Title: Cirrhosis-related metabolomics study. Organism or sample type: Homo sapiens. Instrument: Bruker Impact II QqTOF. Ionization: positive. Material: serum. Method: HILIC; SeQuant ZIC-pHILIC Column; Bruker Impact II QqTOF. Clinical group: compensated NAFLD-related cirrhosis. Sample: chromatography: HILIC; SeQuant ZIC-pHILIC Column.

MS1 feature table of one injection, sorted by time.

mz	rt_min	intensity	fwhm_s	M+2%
874.967	18.05	1.9e3	21	-
830.957	18.05	1.1e3	18	-
942.961	18.05	9.2e2	18	-
778.951	18.10	2.6e3	21	-
106.950	18.10	1.6e3	31	-
926.984	18.10	1.4e3	24	-
748.959	18.10	1.4e3	18	-
502.951	18.10	1.4e3	29	-
956.972	18.10	9.9e2	15	-
890.940	18.10	8.5e2	18	-
639.982	18.10	5.8e2	18	-
860.949	18.15	2.2e3	18	-
352.960	18.15	1.8e3	24	-
666.955	18.15	1.5e3	24	-
584.954	18.15	1.4e3	26	-
794.919	18.15	1.4e3	15	-
808.939	18.15	1.3e3	18	-
616.942	18.15	1.1e3	21	-
682.970	18.15	7.3e2	15	-
726.935	18.20	1.8e3	23	-
137.942	18.20	1.8e3	30	-
764.934	18.20	1.3e3	15	-
630.915	18.25	2.6e3	23	-
188.952	18.25	2.1e3	26	-
712.921	18.25	1.8e3	23	-
368.934	18.25	1.8e3	27	-
682.933	18.25	1.4e3	20	-
862.910	18.25	7.4e2	18	-
288.928	18.25	7.2e2	26	-
578.903	18.30	2.0e3	24	-
518.924	18.30	1.9e3	24	-
660.904	18.30	1.5e3	20	-
600.927	18.30	1.5e3	26	-
436.921	18.30	1.3e3	23	-
780.913	18.30	1.1e3	12	-
550.912	18.30	1.1e3	24	-
420.947	18.30	9.8e2	27	-
742.911	18.30	9.2e2	17	-
468.910	18.30	9.1e2	19	-
580.901	18.30	7.3e2	20	-
796.884	18.30	6.4e2	16	-
534.900	18.35	2.0e3	21	-
204.926	18.35	2.0e3	25	-
646.890	18.35	1.6e3	18	-
616.901	18.35	1.6e3	18	-
496.900	18.35	1.4e3	28	-
482.885	18.35	1.3e3	21	-
714.884	18.35	7.8e2	19	-
140.935	18.35	5.9e2	24	-
536.897	18.35	5.4e2	13	-
744.867	18.35	4.5e2	13	-
302.905	18.40	2.6e3	25	-
564.887	18.40	2.0e3	18	-
452.896	18.40	1.4e3	19	-
414.897	18.40	1.1e3	17	-
332.895	18.40	1.1e3	14	-
566.887	18.40	8.8e2	17	-
498.897	18.40	7.5e2	21	-
520.880	18.40	6.4e2	20	-
384.908	18.44	1.5e3	22	-
550.871	18.44	1.3e3	16	-
318.919	18.44	1.1e3	29	-
220.900	18.44	1.0e3	18	-
632.877	18.44	8.6e2	16	-
580.860	18.44	7.2e2	14	-
376.931	18.44	6.7e2	17	-
566.847	18.44	5.7e2	14	-
484.885	18.44	5.4e2	7	-
400.881	18.46	8.2e2	14	-
618.857	18.46	4.6e2	11	-
236.915	18.47	1.0e3	21	-
468.870	18.47	8.4e2	16	-
318.879	18.47	7.8e2	18	-
156.041	18.50	2.4e3	37	-
124.922	18.50	1.4e3	29	-
304.903	18.52	7.9e2	18	-
288.888	18.53	9.6e2	17	-
272.915	18.62	6.9e2	26	-
83.021	18.64	4.9e2	3	-
175.027	18.65	7.7e2	7	-
122.963	18.68	5.1e2	2	-
155.973	18.70	8.6e2	26	-
311.201	18.70	6.0e2	7	-
177.006	18.72	5.8e2	4	-
73.065	18.74	6.0e2	2	-
217.038	18.74	5.8e2	3	-
158.995	18.74	5.8e2	6	-
82.026	18.84	1.1e3	11	-
186.993	18.89	5.8e2	8	-
177.006	18.92	5.9e2	7	-
217.037	18.93	7.0e2	12	-
173.984	18.94	7.8e2	4	-
277.013	18.94	5.1e2	6	-
217.037	19.01	5.8e2	5	-
147.112	19.03	5.9e2	2	-
329.211	19.04	4.7e2	5	-
177.006	19.06	5.9e2	25	-
186.994	19.07	4.6e2	3	-
140.067	19.11	1.0e3	33	-
217.037	19.12	6.6e2	2	-
